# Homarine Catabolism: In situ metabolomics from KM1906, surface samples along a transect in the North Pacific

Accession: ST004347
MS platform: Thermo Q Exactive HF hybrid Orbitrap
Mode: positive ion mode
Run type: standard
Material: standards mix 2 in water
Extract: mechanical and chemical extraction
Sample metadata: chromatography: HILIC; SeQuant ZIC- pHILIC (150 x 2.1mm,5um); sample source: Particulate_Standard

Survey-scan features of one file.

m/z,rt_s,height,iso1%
503.913,1003,3.6e4,-
171.138,1003,3.2e4,-
89.060,1003,3.1e4,-
227.024,1003,3.0e4,-
70.041,1004,4.2e4,-
137.057,1004,4.1e4,-
262.050,1004,3.7e4,-
159.008,1004,3.5e4,-
111.056,1004,3.4e4,-
74.531,1006,3.4e4,-
145.028,1006,3.2e4,-
228.019,1006,3.1e4,-
497.919,1006,3.1e4,-
164.136,1006,2.7e4,-
144.031,1007,3.5e4,-
123.112,1007,3.3e4,-
327.001,1008,3.5e4,-
398.968,1008,4.7e4,-
123.055,1009,1.4e5,-
191.164,1009,3.6e4,-
125.071,1010,9.1e4,-
360.181,1010,3.7e4,-
99.067,1010,3.6e4,-
191.957,1010,3.4e4,-
350.017,1010,3.0e4,-
83.039,1011,4.6e4,-
213.077,1011,3.8e4,-
105.034,1012,3.6e4,-
142.123,1012,3.2e4,-
394.007,1012,2.7e4,-
239.964,1013,3.2e4,-
180.073,1013,3.2e4,-
115.558,1013,2.9e4,-
241.155,1014,4.2e4,-
77.039,1015,6.2e4,-
274.274,1015,4.6e4,-
500.949,1015,4.5e4,-
192.954,1016,3.3e4,-
278.995,1016,3.1e4,-
234.185,1016,3.0e4,-
